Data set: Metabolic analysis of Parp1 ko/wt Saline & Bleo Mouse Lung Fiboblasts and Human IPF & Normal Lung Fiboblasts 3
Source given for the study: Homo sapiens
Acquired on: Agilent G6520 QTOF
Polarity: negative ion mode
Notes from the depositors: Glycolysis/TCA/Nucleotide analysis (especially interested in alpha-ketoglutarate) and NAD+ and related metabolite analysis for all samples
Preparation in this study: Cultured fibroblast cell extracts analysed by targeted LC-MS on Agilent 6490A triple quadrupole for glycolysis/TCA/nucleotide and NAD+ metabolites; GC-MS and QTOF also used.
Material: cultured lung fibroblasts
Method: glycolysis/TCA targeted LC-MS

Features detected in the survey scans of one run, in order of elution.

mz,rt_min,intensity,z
155.943,27.96,6.7e2,-
152.933,27.96,5.0e2,-
211.930,27.98,7.4e2,-
314.905,27.98,7.3e2,-
192.068,27.98,5.9e2,-
969.009,27.98,4.9e2,-
417.068,27.99,4.4e2,-
142.019,28.01,4.9e2,-
116.073,28.02,6.1e2,-
281.245,28.04,1.0e3,-
380.985,28.04,6.6e2,-
661.367,28.04,4.7e2,-
176.986,28.06,6.1e2,-
999.020,28.06,5.7e2,-
276.932,28.06,5.4e2,-
212.930,28.06,4.9e2,-
257.239,28.07,6.3e2,-
253.217,28.09,9.0e2,-
325.013,28.09,8.0e2,-
364.890,28.09,6.6e2,-
219.845,28.09,5.5e2,-
117.000,28.09,4.8e2,-
279.230,28.09,4.5e2,-
292.894,28.11,7.0e2,-
130.087,28.11,7.0e2,-
489.281,28.11,5.0e2,-
305.246,28.11,4.7e2,-
312.171,28.12,7.9e2,-
897.024,28.12,7.1e2,-
387.019,28.12,6.8e2,-
417.076,28.14,5.3e2,-
728.991,28.16,6.0e2,-
211.931,28.17,6.8e2,-
494.966,28.21,5.4e2,-
209.067,28.22,7.1e2,-
280.977,28.22,5.1e2,-
999.015,28.24,5.9e2,-
347.010,28.24,5.2e2,-
693.968,28.26,6.3e2,-
174.060,28.26,5.8e2,-
129.090,28.26,5.6e2,-
470.253,28.26,5.1e2,-
176.988,28.27,6.9e2,-
249.975,28.27,6.0e2,-
357.926,28.27,5.4e2,-
314.910,28.27,5.0e2,-
345.086,28.27,4.5e2,-
257.925,28.29,8.9e2,-
294.178,28.29,6.5e2,-
271.084,28.29,5.7e2,-
339.028,28.29,5.6e2,-
195.028,28.29,5.6e2,-
257.235,28.29,5.5e2,-
311.908,28.29,5.5e2,-
250.040,28.29,4.4e2,-
121.033,28.31,9.0e2,-
314.903,28.31,8.2e2,-
435.081,28.31,7.7e2,-
255.822,28.31,6.8e2,-
249.157,28.31,5.3e2,-
969.013,28.31,5.2e2,-
729.001,28.32,7.9e2,-
177.042,28.32,6.9e2,-
136.891,28.32,5.7e2,-
433.290,28.32,4.9e2,-
1007.997,28.34,7.3e2,-
351.219,28.34,5.9e2,-
129.092,28.36,7.7e2,-
297.242,28.36,4.7e2,-
212.926,28.36,4.5e2,-
271.156,28.37,1.0e3,-
332.915,28.39,8.5e2,-
130.087,28.39,7.4e2,-
151.050,28.39,4.7e2,-
310.899,28.41,4.6e2,-
325.016,28.42,8.4e2,-
312.168,28.42,7.5e2,-
882.013,28.42,6.1e2,-
796.023,28.42,5.7e2,-
209.065,28.44,7.1e2,-
423.087,28.44,5.3e2,-
279.229,28.44,4.9e2,-
1043.039,28.44,4.7e2,-
242.222,28.44,4.5e2,-
727.546,28.44,4.5e2,-
234.923,28.46,9.4e2,-
214.913,28.46,5.9e2,-
828.985,28.46,4.5e2,-
305.022,28.47,9.2e2,-
299.002,28.47,7.5e2,-
941.002,28.47,6.7e2,-
347.008,28.47,5.7e2,-
303.234,28.47,5.3e2,-
661.366,28.47,4.7e2,-
935.962,28.47,4.6e2,-
150.934,28.49,6.8e2,-
195.030,28.49,6.3e2,-
387.021,28.49,5.3e2,-
330.971,28.49,5.3e2,-
260.917,28.49,5.2e2,-
176.987,28.51,7.4e2,-
151.052,28.51,6.1e2,-
117.012,28.51,5.6e2,-
152.933,28.51,4.9e2,-
309.173,28.52,6.7e2,-
234.922,28.54,8.3e2,-
867.999,28.54,5.1e2,-
297.236,28.54,5.0e2,-
444.963,28.54,4.6e2,-
603.955,28.54,4.5e2,-
248.045,28.56,9.5e2,-
884.006,28.56,5.1e2,-
269.245,28.57,8.0e2,-
199.171,28.57,7.0e2,-
603.962,28.57,5.9e2,-
117.001,28.57,5.8e2,-
345.007,28.57,5.6e2,-
866.001,28.57,4.6e2,-
282.251,28.59,4.7e2,-
171.101,28.61,8.0e2,-
209.068,28.61,7.1e2,-
380.987,28.61,5.1e2,-
250.040,28.61,5.0e2,-
249.975,28.61,4.5e2,-
314.906,28.62,7.2e2,-
274.050,28.64,8.4e2,-
487.276,28.64,7.3e2,-
339.032,28.64,5.9e2,-
276.931,28.64,5.3e2,-
136.889,28.64,5.0e2,-
236.172,28.64,4.8e2,-
156.944,28.67,6.0e2,-
211.931,28.67,5.4e2,-
271.083,28.67,5.2e2,-
174.060,28.67,4.6e2,-
199.168,28.69,7.5e2,-
195.034,28.69,5.3e2,-
423.087,28.69,4.9e2,-
211.062,28.69,4.8e2,-
311.909,28.69,4.8e2,-
176.988,28.70,6.0e2,-
211.927,28.70,4.8e2,-
331.915,28.70,4.6e2,-
325.015,28.72,5.6e2,-
249.159,28.72,4.4e2,-
305.019,28.74,7.6e2,-
309.176,28.74,5.5e2,-
142.020,28.74,5.4e2,-
299.003,28.75,8.9e2,-
271.086,28.75,6.3e2,-
470.253,28.75,5.2e2,-
116.072,28.77,5.8e2,-
152.933,28.79,5.9e2,-
310.902,28.79,5.6e2,-
312.168,28.80,8.5e2,-
316.062,28.80,4.9e2,-
1036.056,28.80,4.7e2,-
279.230,28.82,6.0e2,-
828.986,28.82,5.0e2,-
223.019,28.84,1.0e3,-
981.691,28.84,5.5e2,-
339.028,28.84,5.4e2,-
329.918,28.85,4.6e2,-
1006.986,28.85,4.4e2,-
305.016,28.87,8.0e2,-
150.933,28.87,6.3e2,-
186.971,28.87,5.8e2,-
236.176,28.87,5.7e2,-
268.154,28.87,5.0e2,-
485.128,28.87,4.5e2,-
309.169,28.87,4.5e2,-
364.889,28.87,4.4e2,-
209.065,28.89,6.8e2,-
380.984,28.89,5.3e2,-
287.912,28.89,4.9e2,-
882.014,28.89,4.5e2,-
305.244,28.89,4.5e2,-
173.956,28.90,9.8e2,-
423.092,28.90,4.9e2,-
171.100,28.92,6.5e2,-
1080.009,28.92,6.4e2,-
174.989,28.94,7.8e2,-
269.243,28.94,5.8e2,-
174.985,28.95,9.2e2,-
248.042,28.97,1.0e3,-
177.036,28.97,8.4e2,-
249.161,28.97,5.5e2,-
253.019,28.97,5.4e2,-
271.154,28.99,7.2e2,-
271.158,29.00,9.2e2,-
982.305,29.00,8.2e2,-
357.926,29.00,6.6e2,-
897.024,29.00,6.4e2,-
347.010,29.00,6.2e2,-
709.940,29.00,5.2e2,-
757.978,29.00,5.1e2,-
156.945,29.00,4.7e2,-
195.033,29.00,4.7e2,-
1032.019,29.00,4.4e2,-
257.238,29.02,5.7e2,-
136.891,29.04,6.6e2,-
113.021,29.04,5.4e2,-
257.820,29.04,5.0e2,-
112.985,29.04,5.0e2,-
174.988,29.05,8.2e2,-
325.018,29.05,7.0e2,-
417.071,29.07,7.7e2,-
151.054,29.09,9.3e2,-
1046.006,29.09,8.3e2,-
176.987,29.09,6.5e2,-
352.855,29.09,5.5e2,-
265.148,29.10,8.8e2,-
183.005,29.10,6.3e2,-
796.018,29.10,5.5e2,-
380.990,29.10,4.9e2,-
325.182,29.12,8.2e2,-
387.021,29.12,5.4e2,-
994.030,29.14,6.0e2,-
236.177,29.14,4.9e2,-
593.981,29.14,4.8e2,-
287.906,29.15,6.0e2,-
884.006,29.17,6.5e2,-
272.882,29.19,6.1e2,-
209.933,29.22,9.8e2,-
299.004,29.22,8.0e2,-
234.922,29.22,7.2e2,-
332.914,29.22,6.8e2,-
255.823,29.23,5.4e2,-
177.039,29.25,7.2e2,-
1007.986,29.25,6.9e2,-
593.973,29.25,4.6e2,-
92.927,29.25,4.5e2,-
292.889,29.28,5.7e2,-
481.964,29.28,4.9e2,-
322.962,29.28,4.5e2,-
294.178,29.28,4.4e2,-
1034.991,29.30,8.9e2,-
271.083,29.30,5.8e2,-
270.937,29.35,4.7e2,-
249.973,29.37,6.5e2,-
287.909,29.37,5.2e2,-
257.821,29.37,4.8e2,-
223.022,29.38,6.5e2,-
280.977,29.38,6.3e2,-
151.053,29.38,6.2e2,-
171.101,29.38,6.1e2,-
608.603,29.38,4.6e2,-
299.003,29.40,8.3e2,-
257.923,29.40,6.6e2,-
309.175,29.40,6.5e2,-
150.933,29.40,6.2e2,-
314.906,29.42,7.1e2,-
209.069,29.43,8.2e2,-
259.920,29.45,5.8e2,-
257.240,29.45,5.3e2,-
261.130,29.45,5.3e2,-
485.137,29.45,5.1e2,-
269.245,29.47,7.2e2,-
223.017,29.48,8.1e2,-
1008.014,29.48,6.8e2,-
423.085,29.48,5.1e2,-
351.217,29.48,5.0e2,-
234.000,29.48,4.6e2,-
209.934,29.50,9.3e2,-
314.909,29.50,6.9e2,-
234.927,29.52,6.8e2,-
211.062,29.52,6.2e2,-
757.975,29.52,5.4e2,-
263.055,29.53,8.8e2,-
709.940,29.53,5.6e2,-
1046.002,29.55,1.0e3,-
1177.238,29.55,1.0e3,-
715.973,29.55,9.5e2,-
796.025,29.55,9.1e2,-
603.957,29.55,9.1e2,-
305.247,29.55,9.1e2,-
828.990,29.55,8.8e2,-
1007.997,29.55,8.7e2,-
999.014,29.55,8.5e2,-
969.000,29.55,8.3e2,-
242.175,29.55,7.1e2,-
1010.022,29.55,6.4e2,-
357.930,29.55,5.8e2,-
608.105,29.55,5.6e2,-
113.021,29.55,5.1e2,-
1032.004,29.55,4.9e2,-
858.976,29.55,4.7e2,-
989.013,29.55,4.7e2,-
171.135,29.57,1.0e3,-
982.310,29.57,6.1e2,-
450.099,29.57,4.7e2,-
233.926,29.58,7.9e2,-
325.187,29.58,5.7e2,-
192.069,29.58,5.3e2,-
325.016,29.62,6.6e2,-
285.044,29.62,5.3e2,-
294.180,29.63,5.1e2,-
199.169,29.65,8.1e2,-
152.933,29.65,5.3e2,-
345.084,29.65,4.7e2,-
796.014,29.65,4.5e2,-
257.236,29.67,7.1e2,-
236.173,29.67,5.3e2,-
485.130,29.67,5.0e2,-
997.286,29.67,4.4e2,-
435.083,29.68,9.5e2,-
249.159,29.68,5.2e2,-
1080.004,29.70,4.7e2,-
121.030,29.72,8.8e2,-
116.071,29.72,6.7e2,-
325.022,29.72,6.3e2,-
130.085,29.72,5.9e2,-
174.955,29.73,9.7e2,-
129.091,29.73,7.7e2,-
297.153,29.73,4.9e2,-
325.016,29.78,7.3e2,-
112.985,29.80,5.8e2,-
195.031,29.80,5.6e2,-
262.060,29.80,4.9e2,-
312.172,29.81,6.9e2,-
271.086,29.81,5.9e2,-
260.917,29.81,5.1e2,-
303.234,29.81,4.9e2,-
211.062,29.81,4.7e2,-
351.217,29.83,6.1e2,-
209.068,29.83,6.1e2,-
279.230,29.83,6.0e2,-
242.219,29.83,4.7e2,-
757.984,29.85,4.6e2,-
151.053,29.86,7.5e2,-
796.023,29.86,5.9e2,-
276.931,29.88,6.4e2,-
313.903,29.88,5.4e2,-
257.243,29.88,4.7e2,-
909.055,29.88,4.6e2,-
357.930,29.88,4.4e2,-
177.039,29.90,8.8e2,-
234.924,29.90,7.1e2,-
271.155,29.91,6.0e2,-
380.984,29.91,5.9e2,-
292.892,29.91,4.7e2,-
416.088,29.95,5.7e2,-
444.969,29.95,5.6e2,-
223.019,29.96,6.0e2,-
257.238,29.96,5.8e2,-
309.177,29.96,4.6e2,-
485.136,29.98,4.8e2,-
259.920,29.98,4.6e2,-
250.979,29.98,4.5e2,-
199.169,30.00,8.2e2,-
725.516,30.00,5.5e2,-
867.003,30.00,5.5e2,-
257.922,30.01,6.3e2,-
211.932,30.01,4.4e2,-
417.074,30.03,7.5e2,-
209.067,30.03,7.1e2,-
481.964,30.03,5.0e2,-
177.042,30.05,8.3e2,-
130.086,30.05,7.3e2,-
351.219,30.05,5.3e2,-
380.998,30.06,4.9e2,-
608.107,30.08,6.4e2,2
183.005,30.10,6.2e2,-
233.924,30.10,6.1e2,-
176.987,30.11,1.0e3,-
292.886,30.11,4.7e2,-
1006.982,30.11,4.6e2,-
435.082,30.13,8.9e2,-
174.989,30.13,8.6e2,-
357.929,30.13,5.3e2,-
347.008,30.13,5.1e2,-
603.954,30.13,4.9e2,-
303.234,30.15,5.7e2,-
325.018,30.15,5.7e2,-
92.928,30.15,5.1e2,-
186.972,30.15,4.7e2,-
897.019,30.16,6.8e2,-
1008.010,30.16,6.6e2,-
999.021,30.16,6.1e2,-
312.174,30.16,5.5e2,-
340.997,30.16,4.7e2,-
331.920,30.16,4.5e2,-
249.974,30.18,5.5e2,-
345.084,30.18,5.4e2,-
423.085,30.18,5.3e2,-
279.233,30.20,6.0e2,-
969.010,30.20,5.9e2,-
209.933,30.21,8.6e2,-
325.186,30.21,7.8e2,-
255.822,30.21,5.4e2,-
271.157,30.23,7.7e2,-
314.905,30.25,7.7e2,-
187.096,30.25,4.8e2,-
274.050,30.26,8.6e2,-
249.971,30.26,7.4e2,-
209.067,30.26,7.2e2,-
1007.991,30.26,7.1e2,-
257.922,30.26,6.0e2,-
330.970,30.26,5.2e2,-
305.015,30.28,8.5e2,-
